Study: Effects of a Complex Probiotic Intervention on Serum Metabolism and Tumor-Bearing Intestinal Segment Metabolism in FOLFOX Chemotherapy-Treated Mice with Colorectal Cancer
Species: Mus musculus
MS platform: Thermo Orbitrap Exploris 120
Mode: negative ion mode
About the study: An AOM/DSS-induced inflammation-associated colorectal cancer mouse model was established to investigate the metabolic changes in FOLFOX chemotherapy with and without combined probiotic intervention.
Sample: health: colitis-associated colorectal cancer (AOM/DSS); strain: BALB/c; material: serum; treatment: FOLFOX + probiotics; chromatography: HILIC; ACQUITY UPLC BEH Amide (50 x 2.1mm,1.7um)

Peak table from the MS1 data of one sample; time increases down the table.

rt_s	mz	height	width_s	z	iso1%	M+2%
59	265.066	1.5e5	4	-	-	-
59	238.047	9.1e4	4	-	-	-
59	267.089	7.7e4	9	-	-	-
59	762.505	7.3e4	6	-	-	-
60	363.216	1.5e6	18	1	26	-
60	125.024	3.7e5	10	-	-	-
60	341.109	3.1e5	7	-	-	-
60	891.615	2.0e5	12	-	-	-
60	142.019	1.6e5	12	-	-	-
60	601.409	1.4e5	19	-	-	-
60	262.092	1.2e5	5	-	-	-
60	302.042	1.2e5	7	-	-	-
60	297.242	1.1e5	16	-	-	-
60	320.134	8.9e4	4	-	-	-
61	313.237	9.7e5	8	1	19	-
61	137.986	7.2e5	26	-	-	-
61	286.068	3.2e5	12	-	-	-
61	267.107	3.1e5	9	-	-	-
61	436.951	1.9e5	13	-	-	-
61	226.047	1.9e5	11	-	-	-
61	145.050	1.7e5	10	-	-	-
61	143.107	1.3e5	15	-	-	-
61	143.991	1.2e5	9	-	-	-
61	554.258	9.2e4	7	-	-	-
61	239.058	8.8e4	8	-	-	-
61	748.523	8.7e4	11	-	-	-
61	112.040	8.4e4	5	-	-	-
61	919.652	7.8e4	7	-	-	-
61	759.564	7.1e4	5	-	-	-
61	308.097	4.6e5	12	1	17	-
61	309.081	3.6e5	11	-	-	-
61	205.159	3.1e5	22	-	-	-
61	478.292	1.8e5	15	-	-	-
61	242.021	1.4e5	11	-	-	-
61	143.071	1.4e5	11	-	-	-
61	593.271	1.2e5	15	-	-	-
61	257.099	1.0e5	6	-	-	-
61	157.123	9.9e4	11	-	-	-
61	165.040	8.6e4	11	-	-	-
61	142.050	8.0e4	6	-	-	-
61	877.632	7.7e4	6	-	-	-
61	514.323	6.9e4	4	-	-	-
62	295.102	2.4e5	8	-	-	-
62	291.071	2.0e5	12	-	-	-
62	199.169	1.3e5	17	-	-	-
62	341.268	1.2e5	12	-	-	-
62	902.647	1.1e5	9	-	-	-
62	357.205	1.0e5	6	-	-	-
62	223.019	1.0e5	5	-	-	-
62	179.037	1.0e5	12	-	-	-
62	802.572	8.2e4	8	-	-	-
62	234.975	8.0e4	4	-	-	-
63	895.649	4.3e5	9	1	57	-
63	137.035	4.2e5	6	-	-	-
63	177.022	3.8e5	13	-	-	-
63	201.024	3.0e5	14	-	-	-
63	199.058	2.9e5	11	-	-	-
63	898.579	1.3e5	5	-	-	-
63	308.115	1.2e5	9	-	-	-
63	196.993	1.1e5	5	-	-	-
63	255.011	1.0e5	7	-	-	-
63	162.055	9.8e4	7	-	-	-
63	199.021	9.6e4	6	-	-	-
63	1010.693	9.2e4	6	-	-	-
63	914.549	9.1e4	7	-	-	-
63	116.035	8.0e4	4	-	-	-
63	380.173	8.0e4	6	-	-	-
63	158.988	8.0e4	6	-	-	-
63	231.977	7.4e4	5	-	-	-
63	156.990	8.7e5	11	-	-	-
63	892.608	6.3e5	12	-	-	-
63	893.638	3.8e5	9	1	88	-
63	847.623	2.7e5	11	-	-	-
63	253.070	2.6e5	5	-	-	-
63	476.276	1.6e5	12	-	-	-
63	162.939	1.6e5	21	-	-	-
63	95.025	1.4e5	27	-	-	-
63	181.011	1.3e5	9	-	-	-
63	130.087	1.2e5	15	-	-	-
63	926.612	1.2e5	9	-	-	-
63	974.601	1.0e5	5	-	-	-
63	202.032	1.0e5	4	-	-	-
63	979.632	9.3e4	4	-	-	-
63	511.253	7.5e4	3	-	-	-
63	593.367	7.3e4	13	-	-	-
64	217.002	1.5e6	12	1	10	-
64	863.626	1.4e6	7	1	57	-
64	177.039	5.1e5	15	-	-	-
64	159.029	4.9e5	11	-	-	-
64	871.687	3.6e5	11	1	54	30
64	553.226	3.1e5	7	-	-	-
64	443.203	2.0e5	5	-	-	-
64	539.247	1.9e5	5	-	-	-
64	229.143	1.7e5	15	-	-	-
64	947.642	1.6e5	6	1	59	-
64	232.923	1.5e5	7	-	-	-
64	221.154	1.3e5	13	-	-	-
64	103.040	1.3e5	14	-	-	-
64	683.098	1.2e5	24	-	-	-
64	117.061	1.1e5	6	-	-	-
64	923.682	1.1e5	5	-	-	-
64	116.071	9.8e4	11	-	-	-
64	167.034	9.8e4	4	-	-	-
64	981.648	9.2e4	4	-	-	-
64	1012.706	8.8e4	4	-	-	-
64	361.231	8.1e4	4	-	-	-
64	174.992	8.0e4	6	-	-	-
65	835.593	9.8e5	7	1	53	24
65	552.243	3.1e5	7	-	-	-
65	235.972	3.0e5	12	-	-	-
65	866.593	2.8e5	11	-	-	-
65	163.060	2.6e5	5	-	-	-
65	441.248	2.1e5	12	-	-	-
65	839.624	1.7e5	3	-	-	-
65	789.613	1.6e5	9	1	50	-
65	446.178	1.4e5	5	-	-	-
65	949.658	1.4e5	4	1	64	-
65	144.029	1.1e5	12	-	-	-
65	377.268	1.1e5	5	-	-	-
65	96.183	9.4e4	4	-	-	-
65	96.407	8.8e4	3	-	-	-
65	457.188	8.7e4	3	-	-	-
65	328.033	7.1e4	11	-	-	-
65	764.597	6.5e4	5	-	-	-
65	135.066	4.6e5	3	-	-	-
65	891.662	3.8e5	7	1	55	-
65	171.102	3.3e5	5	-	-	-
65	209.066	1.4e5	5	-	-	-
65	154.036	1.1e5	19	-	-	-
65	850.596	8.5e4	4	-	-	-
65	874.661	7.9e4	7	-	-	-
65	148.040	7.5e4	7	-	-	-
65	197.011	7.1e4	5	-	-	-
66	535.216	2.0e5	6	-	-	-
66	262.024	1.7e5	4	-	-	-
66	331.077	1.3e5	3	-	-	-
66	277.998	1.2e5	3	-	-	-
66	554.230	1.1e5	5	-	-	-
66	223.081	1.0e5	4	-	-	-
67	868.610	1.2e6	11	1	59	-
67	146.965	9.9e5	23	-	-	-
67	236.092	9.6e5	13	1	13	-
67	870.628	8.9e5	7	1	57	19
67	419.158	1.8e5	3	-	-	-
67	928.583	1.3e5	3	-	-	-
67	855.500	1.0e5	3	-	-	-
67	113.035	9.7e4	13	-	-	-
67	926.571	9.6e4	3	-	-	-
67	424.196	1.6e6	7	1	22	-
67	306.056	1.5e6	5	1	10	-
67	185.021	1.2e6	5	-	-	-
67	119.946	9.8e5	5	-	-	-
67	205.028	9.4e5	21	-	-	-
67	187.018	3.9e5	5	-	-	-
67	121.943	3.3e5	5	-	-	-
67	116.972	3.3e5	4	-	-	-
67	605.269	3.3e5	3	-	-	-
67	452.276	2.8e5	9	-	-	-
67	135.920	2.6e5	3	-	-	-
67	186.113	2.4e5	7	-	-	-
67	898.541	1.7e5	7	-	-	-
67	209.968	1.6e5	3	-	-	-
67	246.980	1.4e5	48	-	-	-
67	192.958	1.4e5	5	-	-	-
67	333.995	1.4e5	4	-	-	-
67	531.315	1.1e5	11	-	-	-
67	118.969	1.1e5	3	-	-	-
67	360.188	6.5e4	5	-	-	-
68	199.037	8.4e5	10	-	-	-
68	369.227	7.8e5	9	1	20	-
68	241.011	7.5e5	13	1	12	30
68	222.025	5.6e5	9	-	-	-
68	899.554	4.9e5	3	1	52	-
68	577.299	4.1e5	14	1	41	-
68	281.174	2.8e5	7	-	-	-
68	123.901	2.8e5	10	-	-	-
68	201.034	2.7e5	9	-	-	-
68	878.517	2.6e5	4	1	43	75
68	369.154	2.6e5	11	-	-	-
68	850.486	2.6e5	4	1	47	81
68	335.161	2.2e5	9	-	-	-
68	405.203	2.1e5	11	-	-	-
68	395.098	2.1e5	18	-	-	-
68	868.469	2.1e5	4	-	-	-
68	93.735	2.0e5	3	-	-	-
68	487.199	2.0e5	5	-	-	-
68	369.059	2.0e5	3	-	-	-
68	417.203	1.8e5	5	-	-	-
68	339.252	1.8e5	14	-	-	-
68	529.299	1.7e5	7	-	-	-
68	224.022	1.7e5	15	-	-	-
68	913.512	1.6e5	4	-	-	-
68	426.212	1.5e5	16	-	-	-
68	214.012	1.5e5	7	-	-	-
68	897.542	1.5e5	3	-	-	-
68	317.064	1.4e5	3	-	-	-
68	356.074	1.3e5	10	-	-	-
68	603.351	1.3e5	3	-	-	-
68	125.899	1.3e5	8	-	-	-
68	221.029	1.3e5	16	-	-	-
